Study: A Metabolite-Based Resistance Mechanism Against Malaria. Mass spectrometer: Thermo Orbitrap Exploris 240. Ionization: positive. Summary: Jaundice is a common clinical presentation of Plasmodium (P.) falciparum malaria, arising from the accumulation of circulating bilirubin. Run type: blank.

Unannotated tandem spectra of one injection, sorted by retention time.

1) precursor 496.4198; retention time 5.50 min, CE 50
peak 55.6153 I=900
peak 66.4067 I=860
peak 187.9666 I=999
peak 191.9479 I=977
peak 331.5098 I=997

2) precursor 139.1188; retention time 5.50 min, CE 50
peak 47.0531 I=90
peak 74.0865 I=166
peak 92.1101 I=999
peak 139.1211 I=72

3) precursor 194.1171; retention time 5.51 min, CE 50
peak 58.0651 I=268
peak 107.0488 I=165
peak 135.0439 I=999
peak 194.1177 I=647

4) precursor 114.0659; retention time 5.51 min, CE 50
peak 44.0494 I=928
peak 114.0660 I=999

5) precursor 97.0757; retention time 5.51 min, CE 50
peak 58.1749 I=89
peak 97.0758 I=999

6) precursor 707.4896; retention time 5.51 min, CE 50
peak 85.1998 I=895
peak 113.4708 I=999
peak 268.9212 I=791
peak 302.0363 I=901
peak 317.0278 I=857

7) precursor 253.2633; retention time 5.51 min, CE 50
peak 55.1394 I=158
peak 59.3114 I=155
peak 85.0758 I=202
peak 95.1233 I=196
peak 96.5612 I=163
peak 169.4758 I=183
peak 253.2631 I=999

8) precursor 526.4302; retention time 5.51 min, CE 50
peak 63.8633 I=750
peak 66.3451 I=784
peak 70.1781 I=894
peak 72.5163 I=784
peak 74.5299 I=751
peak 75.4998 I=843
peak 89.0598 I=999
peak 94.6155 I=745
peak 96.1371 I=819
peak 141.1426 I=759
peak 204.0261 I=807
peak 206.6497 I=822
peak 438.6062 I=853

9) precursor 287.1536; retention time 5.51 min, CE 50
peak 68.9817 I=285
peak 97.0049 I=421
peak 111.0208 I=295
peak 139.8646 I=230
peak 177.0673 I=999
peak 180.0812 I=970
peak 181.0886 I=345
peak 186.8704 I=232

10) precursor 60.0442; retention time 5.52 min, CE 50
peak 42.0337 I=18
peak 43.0178 I=357
peak 60.0443 I=999

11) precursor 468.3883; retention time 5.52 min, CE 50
peak 56.9669 I=911
peak 69.3160 I=999
peak 194.6161 I=986
peak 244.3566 I=880

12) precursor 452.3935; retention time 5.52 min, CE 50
peak 57.1427 I=999
peak 61.9066 I=978
peak 75.1984 I=820
peak 135.7222 I=936

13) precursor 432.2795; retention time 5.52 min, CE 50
peak 57.2152 I=799
peak 78.4072 I=766
peak 86.1923 I=721
peak 121.0663 I=763
peak 185.7287 I=909
peak 377.0726 I=829
peak 424.8582 I=999

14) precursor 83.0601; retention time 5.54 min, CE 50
peak 42.0338 I=999
peak 83.0602 I=241

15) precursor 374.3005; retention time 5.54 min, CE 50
peak 53.3659 I=956
peak 54.3951 I=796
peak 65.2485 I=776
peak 147.4675 I=782
peak 199.8924 I=999

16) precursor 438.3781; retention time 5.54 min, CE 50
peak 71.6173 I=671
peak 86.0217 I=617
peak 89.0601 I=999
peak 92.5572 I=593
peak 103.2309 I=539

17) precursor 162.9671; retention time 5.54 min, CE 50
peak 43.4797 I=864
peak 43.8387 I=918
peak 46.1012 I=999
peak 49.7737 I=915
peak 54.8393 I=841
peak 65.5960 I=932
peak 72.6188 I=879
peak 138.2409 I=922

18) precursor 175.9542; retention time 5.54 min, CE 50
peak 65.3158 I=999
peak 171.7090 I=828

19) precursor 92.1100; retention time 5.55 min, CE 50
peak 44.0486 I=263
peak 47.0531 I=720
peak 61.0644 I=85
peak 74.0865 I=777
peak 92.1102 I=999

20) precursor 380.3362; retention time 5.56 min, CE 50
peak 66.3523 I=735
peak 119.7615 I=999
peak 195.8293 I=743
peak 270.0576 I=813

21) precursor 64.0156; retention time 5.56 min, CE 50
peak 41.2254 I=878
peak 41.4928 I=881
peak 42.0483 I=893
peak 42.1241 I=924
peak 44.1206 I=821
peak 47.6691 I=900
peak 48.3915 I=817
peak 48.6678 I=865
peak 51.6008 I=860
peak 52.3505 I=872
peak 54.0823 I=829
peak 54.3866 I=999
peak 55.5071 I=914
peak 57.2334 I=932

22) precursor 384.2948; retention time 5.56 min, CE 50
peak 58.0373 I=931
peak 65.7167 I=782
peak 69.0234 I=719
peak 95.5065 I=999
peak 104.2698 I=969

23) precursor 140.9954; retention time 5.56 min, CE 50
peak 58.9326 I=678
peak 92.1096 I=567
peak 117.9701 I=999
peak 131.0402 I=455

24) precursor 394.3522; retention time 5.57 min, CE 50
peak 80.8943 I=876
peak 147.0773 I=999
peak 263.2592 I=848
peak 328.3458 I=881

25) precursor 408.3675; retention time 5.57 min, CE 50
peak 74.6104 I=868
peak 93.9747 I=858
peak 313.8649 I=999

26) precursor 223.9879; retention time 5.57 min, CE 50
peak 54.8811 I=965
peak 59.5490 I=799
peak 78.3980 I=953
peak 134.3703 I=999
peak 155.6923 I=935
peak 162.8454 I=963
peak 206.0323 I=925

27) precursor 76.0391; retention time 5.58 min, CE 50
peak 57.2847 I=305
peak 76.0393 I=999

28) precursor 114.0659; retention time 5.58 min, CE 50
peak 44.0494 I=999
peak 87.0127 I=127
peak 114.0664 I=976

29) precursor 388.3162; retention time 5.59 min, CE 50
peak 62.5479 I=554
peak 81.1859 I=585
peak 89.0600 I=999
peak 95.7676 I=662
peak 96.3928 I=583
peak 108.0031 I=602
peak 298.6042 I=717

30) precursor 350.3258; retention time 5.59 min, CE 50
peak 94.0554 I=999
peak 151.8656 I=841
peak 154.8838 I=771
peak 311.0656 I=838

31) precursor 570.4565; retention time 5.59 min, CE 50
peak 80.0538 I=916
peak 91.0848 I=999
peak 98.0464 I=806
peak 196.8469 I=863
peak 210.9155 I=994

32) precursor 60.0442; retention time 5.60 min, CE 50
peak 42.0337 I=18
peak 43.0178 I=336
peak 60.0443 I=999

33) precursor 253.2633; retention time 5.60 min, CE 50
peak 62.0071 I=201
peak 94.7731 I=234
peak 97.2840 I=179
peak 160.5482 I=177
peak 175.2777 I=159
peak 176.3307 I=177
peak 235.9955 I=182
peak 253.2635 I=999

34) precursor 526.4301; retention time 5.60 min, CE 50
peak 57.8410 I=635
peak 61.3166 I=621
peak 65.5194 I=687
peak 67.3455 I=650
peak 70.3248 I=705
peak 71.9219 I=659
peak 89.0598 I=999
peak 89.5879 I=824
peak 94.7720 I=783
peak 180.0093 I=856

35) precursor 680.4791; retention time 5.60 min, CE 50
peak 79.6793 I=985
peak 111.3934 I=999
peak 232.6671 I=871

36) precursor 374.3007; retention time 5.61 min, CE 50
peak 57.0238 I=800
peak 78.1918 I=934
peak 173.5904 I=999
peak 189.4881 I=857
peak 224.3642 I=804

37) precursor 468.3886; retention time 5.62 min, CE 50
peak 158.8374 I=896
peak 415.1483 I=999

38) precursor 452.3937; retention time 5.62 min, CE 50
peak 372.1150 I=988
peak 438.7153 I=999

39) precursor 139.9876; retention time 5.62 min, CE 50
peak 58.9131 I=385
peak 93.1168 I=363
peak 116.9721 I=999
peak 120.1619 I=408
peak 139.9876 I=527

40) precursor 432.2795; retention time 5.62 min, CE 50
peak 147.9807 I=988
peak 183.4326 I=999
peak 217.5799 I=894

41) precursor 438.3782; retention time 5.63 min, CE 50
peak 64.9187 I=788
peak 93.9763 I=980
peak 94.0225 I=761
peak 104.9571 I=999
peak 386.7838 I=943

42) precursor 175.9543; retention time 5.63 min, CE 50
peak 53.5922 I=690
peak 61.7541 I=720
peak 64.5064 I=999
peak 117.2312 I=817
peak 120.5896 I=879
peak 145.9328 I=887
peak 172.0178 I=874

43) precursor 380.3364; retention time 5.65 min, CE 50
peak 71.2473 I=814
peak 73.7762 I=838
peak 78.0228 I=778
peak 80.5706 I=819
peak 114.1645 I=839
peak 223.7689 I=870
peak 227.1973 I=879
peak 287.4770 I=999

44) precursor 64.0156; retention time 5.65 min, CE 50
peak 40.7267 I=873
peak 41.4685 I=899
peak 44.9322 I=810
peak 46.4740 I=747
peak 55.1603 I=999

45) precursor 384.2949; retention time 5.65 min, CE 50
peak 53.5154 I=711
peak 54.7949 I=758
peak 59.0492 I=999
peak 63.4293 I=765
peak 80.1948 I=795
peak 93.6933 I=784
peak 115.2861 I=779
peak 130.6838 I=762

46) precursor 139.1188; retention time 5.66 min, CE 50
peak 47.0531 I=80
peak 74.0865 I=144
peak 92.1101 I=999
peak 139.1201 I=57

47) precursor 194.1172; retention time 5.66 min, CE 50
peak 58.0652 I=316
peak 107.0493 I=278
peak 111.1471 I=109
peak 135.0438 I=999
peak 194.1171 I=679

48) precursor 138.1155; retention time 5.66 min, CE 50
peak 44.9196 I=128
peak 47.0531 I=181
peak 73.0834 I=242
peak 74.0865 I=177
peak 91.1069 I=999
peak 91.1135 I=407
peak 92.1103 I=459

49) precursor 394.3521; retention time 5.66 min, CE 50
peak 132.3219 I=999
peak 181.3770 I=899
peak 241.2019 I=949
peak 275.4721 I=916

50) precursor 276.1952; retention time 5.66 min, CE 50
peak 94.0721 I=833
peak 112.8916 I=840
peak 163.0530 I=999
peak 236.9551 I=915

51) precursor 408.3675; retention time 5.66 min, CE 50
peak 54.4335 I=908
peak 59.1309 I=898
peak 80.6891 I=999

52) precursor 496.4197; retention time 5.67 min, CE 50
peak 460.4942 I=999

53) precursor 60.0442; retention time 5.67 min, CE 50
peak 42.0337 I=21
peak 43.0177 I=341
peak 60.0443 I=999

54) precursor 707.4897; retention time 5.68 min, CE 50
peak 85.1115 I=865
peak 110.0387 I=999
peak 134.8383 I=888
peak 201.0252 I=938

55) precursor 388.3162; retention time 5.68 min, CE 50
peak 74.0219 I=999
peak 85.9280 I=929
peak 89.0600 I=978
peak 380.8133 I=911

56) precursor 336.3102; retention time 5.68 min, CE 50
peak 61.7122 I=915
peak 64.1270 I=901
peak 82.3683 I=936
peak 167.3281 I=956
peak 221.0368 I=916
peak 237.8302 I=996
peak 258.3899 I=999
peak 265.9557 I=938

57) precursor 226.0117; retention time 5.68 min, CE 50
peak 55.2255 I=868
peak 118.3315 I=818
peak 131.0692 I=999

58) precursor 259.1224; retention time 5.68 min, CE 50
peak 56.0463 I=477
peak 58.8974 I=476
peak 77.0457 I=495
peak 167.0727 I=999

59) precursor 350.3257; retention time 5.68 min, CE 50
peak 73.9380 I=905
peak 88.9438 I=880
peak 223.9644 I=890
peak 251.0190 I=999

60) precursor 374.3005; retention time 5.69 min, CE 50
peak 62.5967 I=739
peak 67.2906 I=719
peak 79.9370 I=816
peak 83.7093 I=862
peak 90.7292 I=767
peak 94.5061 I=825
peak 108.3899 I=832
peak 111.3102 I=999
peak 158.6676 I=787
peak 200.4999 I=744
